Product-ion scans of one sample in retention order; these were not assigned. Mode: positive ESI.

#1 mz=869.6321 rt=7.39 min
strong (>30%): 546.3517 104.1071
medium (5-30%): 547.3575 487.2833 488.2888
weak (<5%): 548.3553 524.3669

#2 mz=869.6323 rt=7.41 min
strong (>30%): 546.3520
medium (5-30%): 547.3568 487.2739 104.1085 488.2778 246.0866
weak (<5%): 548.3555 226.1203 270.2372 546.2345 256.1299 279.2258

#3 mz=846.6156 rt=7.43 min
strong (>30%): 546.3507 487.2755 547.3495
medium (5-30%): 104.1076 548.3580 488.2795
weak (<5%): 105.1095

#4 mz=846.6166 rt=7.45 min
strong (>30%): 546.3475 104.1060
medium (5-30%): 487.2750 547.3538 546.2922 488.2779 184.0701 333.0822
weak (<5%): 160.1236 349.2655 508.2491 173.1257 260.1973 214.1617 647.2878 258.1545 477.3564 373.3149 550.2963

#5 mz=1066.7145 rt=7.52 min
strong (>30%): 165.0911 444.3092 182.0804 429.3687
medium (5-30%): 430.3717 445.3107 166.0923 136.0741 183.0838 431.3795 605.3955
weak (<5%): 341.1176 398.3011 205.1223 426.3034 446.3145

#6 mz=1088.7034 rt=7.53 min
strong (>30%): 645.3931 182.0808 646.4017 468.3166
medium (5-30%): 165.0891 469.3150 287.2387 269.2239 429.3714 470.3639 203.1840 165.0524 647.4201 469.3640 270.2271 166.0936 183.0788 136.0761 430.3605 248.0880 967.4032
weak (<5%): 189.1628 550.3961 171.1105 607.3655 121.1049 160.0954 167.0913

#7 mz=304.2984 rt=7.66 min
strong (>30%): 91.0563 212.2353
medium (5-30%): 92.0603 105.0691 145.1027 213.2378 176.1154 185.1012

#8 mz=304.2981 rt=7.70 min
strong (>30%): 91.0555 212.2359
medium (5-30%): 92.0571 304.3018 213.2439
weak (<5%): 212.1803 93.0660

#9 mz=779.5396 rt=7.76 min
strong (>30%): 401.2649
medium (5-30%): 402.2681 184.0732

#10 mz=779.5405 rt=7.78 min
strong (>30%): 401.2634
medium (5-30%): 402.2671 184.0709

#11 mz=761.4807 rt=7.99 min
strong (>30%): 184.0721
medium (5-30%): 761.4800 185.0806

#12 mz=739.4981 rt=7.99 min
strong (>30%): 263.1357 459.3567 116.0706 233.1637 184.0744 86.0936
medium (5-30%): 120.0827 460.3661 261.1632 364.2862 480.2838 337.2501 264.1339 462.2650 477.3740 175.1500 456.2547 309.2453 426.3076 126.0228 185.0761 159.1126 336.2879 347.2705 365.2960 201.1731 234.1675 163.1104

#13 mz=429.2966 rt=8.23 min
strong (>30%): 120.0814
medium (5-30%): 166.0859 121.0851 103.0564
weak (<5%): 109.1021 167.0912 149.0562

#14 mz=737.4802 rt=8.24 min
strong (>30%): 737.4793 184.0718
medium (5-30%): 640.4241
weak (<5%): 166.0879 693.4539 410.2637 480.2703 694.4609 279.2264 185.0770 462.2586 349.2050 693.4126 641.4293 398.2068 447.3575 285.1214 642.4409 116.0704 594.3984

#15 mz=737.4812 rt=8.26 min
strong (>30%): 737.4817 184.0720
medium (5-30%): 640.4258
weak (<5%): 185.0786 166.0840 719.4742 285.1190 126.0223 694.4608 462.2503 120.0800 622.4182 432.2490 480.2785 410.2834 641.4407 167.0907 734.5612 88.0736 433.2549 481.2753 416.3104 594.4112 345.3341 429.3063 735.4985 725.3342 107.0498

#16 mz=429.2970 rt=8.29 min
strong (>30%): 120.0812
medium (5-30%): 166.0847 429.2962 121.0852 103.0557 131.0515
weak (<5%): 149.0611 160.1167 120.0261 132.0883 113.0962 105.0668 177.1003

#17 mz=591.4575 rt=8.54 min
strong (>30%): 591.4636 293.2110 321.2458
medium (5-30%): 294.2120
weak (<5%): 184.0760 322.2426 266.2493 321.1906 81.0712 207.1393 589.4681 181.0835 203.8470 532.3026 212.1148 161.1341 138.1349 264.2368 473.3136

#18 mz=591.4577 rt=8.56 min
strong (>30%): 591.4586 293.2052 321.2369
medium (5-30%): 294.2101 322.2299
weak (<5%): 534.2600 95.0875 184.0712 295.1954 337.2043 143.0837 163.0100 363.2592 141.1286 501.6729 295.0567 533.2510 196.1282 311.2915 321.1623 133.0814 107.0825 220.0959

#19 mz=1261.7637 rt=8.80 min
strong (>30%): 366.1377
medium (5-30%): 204.0862 367.1408 186.0777
weak (<5%): 572.5286 368.1442

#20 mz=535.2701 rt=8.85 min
strong (>30%): 535.2688
medium (5-30%): 507.2662 447.2158 435.2625 508.2726 433.2121 461.2377 100.0482 273.2646 119.0863 405.2060
weak (<5%): 316.1746 506.2345 126.0210 377.1441 213.1636 180.1014 448.2239

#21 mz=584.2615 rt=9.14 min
strong (>30%): 299.1385
medium (5-30%): 300.1436 286.1292 227.1186 269.1021 287.1341
weak (<5%): 271.1431 145.0992 271.1128 298.1310

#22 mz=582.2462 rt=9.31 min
strong (>30%): 299.1379
medium (5-30%): 286.1302 300.1427
weak (<5%): 227.1180 269.1029 287.1351

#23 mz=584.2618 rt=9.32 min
strong (>30%): 299.1384
medium (5-30%): 286.1307 300.1418 227.1173
weak (<5%): 287.1340 271.1076 269.1068

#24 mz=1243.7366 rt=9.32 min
strong (>30%): 366.1399
medium (5-30%): 204.0825 367.1440 186.0723
weak (<5%): 367.1111 205.0939

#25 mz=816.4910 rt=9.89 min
strong (>30%): 184.0724 756.5552
medium (5-30%): 757.5660 185.0762 133.0844 398.2003 630.5393 554.5338 186.0778 177.1111 432.2079 147.0944 191.1281 381.1850 175.1396
weak (<5%): 362.1760 814.5244 638.4567 414.1987 539.2117 399.2106 636.4220 426.1925 346.1850 164.9196 758.5612 382.1750 282.2854

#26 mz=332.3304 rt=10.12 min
strong (>30%): 91.0555 240.2691
medium (5-30%): 241.2709 92.0589

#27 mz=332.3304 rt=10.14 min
strong (>30%): 91.0554 240.2683
medium (5-30%): 241.2728 332.3255 93.0611
weak (<5%): 91.0098 240.0339 162.9128

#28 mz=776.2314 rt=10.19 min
strong (>30%): 355.0725 299.0610 359.0270 356.0650
medium (5-30%): 371.0990 223.0580 429.0887 357.0646 184.0746 430.0887 285.0157 372.1000 225.0467 431.0829 300.0676 301.0531 281.0490 297.0761 445.1153 224.0571 361.0174 415.0327 286.0056 342.0251 373.0785 341.0185 360.0282 429.0344

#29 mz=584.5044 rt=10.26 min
strong (>30%): 262.2513
medium (5-30%): 250.2559 282.2805 280.2652 263.2567 175.1523 299.3088 263.2206 94.0767 133.1075
weak (<5%): 440.0762 458.1404 290.2019 282.3140 121.1022 91.0580 300.3129 197.1340 86.0978 157.0965 297.1041

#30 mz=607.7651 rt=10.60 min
strong (>30%): 264.2667
medium (5-30%): 592.5035 282.2814 252.2767 265.2621 574.4890 593.5193 233.1646 381.2754 301.0292 309.2915 409.7712 142.9441 529.3532
weak (<5%): 99.0287 190.9251 216.1246

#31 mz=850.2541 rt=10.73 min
strong (>30%): 355.0678 299.0644 371.1024 356.0738 359.0294 372.1041 429.0942
medium (5-30%): 223.0628 373.1033 357.0695 285.0101 445.1245 225.0427 297.0857 300.0576 360.0258 301.0556 281.0503 430.0802 431.0937 167.0563 374.0948 675.5607 282.0566 239.0890 676.5681 504.1249 447.1227

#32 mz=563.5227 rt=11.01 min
strong (>30%): 262.2532
medium (5-30%): 263.2596 264.2691 280.2524 250.2509 79.0583 135.0028
weak (<5%): 265.2722 269.8180 121.1095 310.2967 282.2806 247.2380 196.8631 389.2551 560.5305 156.1356 190.1185

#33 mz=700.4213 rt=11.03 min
strong (>30%): 584.4971 585.5049
medium (5-30%): 586.5071 333.2010 584.4333 164.0310 409.9808 185.0882
weak (<5%): 355.0085 371.2365 366.9772 611.5422

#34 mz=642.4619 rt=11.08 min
strong (>30%): 584.5027 585.5045
medium (5-30%): 584.3547 584.3956 585.3998 586.4789
weak (<5%): 585.3525 80.9481 83.0599

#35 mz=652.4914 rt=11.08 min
strong (>30%): 584.5073 585.4963
medium (5-30%): 586.5196 584.3867 359.1802 261.1258 216.0926 518.9133 173.0186

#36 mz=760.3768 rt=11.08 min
strong (>30%): 584.5008 184.0702 585.4974
medium (5-30%): 586.5052 185.0744 226.0383
weak (<5%): 355.0785 585.4426 584.3490 224.0574 374.0758

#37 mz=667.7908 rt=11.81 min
strong (>30%): 667.7919
medium (5-30%): 186.1229 447.2953 351.2232 380.2452 552.3303 389.2498 409.2676 505.3386 438.2938 117.0911 157.1025 563.3826 467.3113
weak (<5%): 496.3289 175.1332 313.1985 467.8112 608.3855 215.1443 621.4134 438.7914 233.1705 409.7660 665.4643 437.2790 371.2405 244.1650

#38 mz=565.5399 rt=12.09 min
strong (>30%): 264.2657
medium (5-30%): 265.2737 282.2727 158.9669 253.2641 252.2589 184.9892 282.2209 175.0315 283.2765 121.1066 267.0946 264.1918 216.9317 273.0812 206.9814

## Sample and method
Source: Mus musculus
Acquired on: maXis
Sample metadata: health: healthy; extract: methanol-water (7:3); background: antibiotic treated (ampicillin, vancomycin, neomycin, metronidazole); method: C18 reverse phase, ESI positive, maXis Impact HD; treatment: vehicle gavage; material: ileum
Title: Antibiotic Mice All Tissue
Accession: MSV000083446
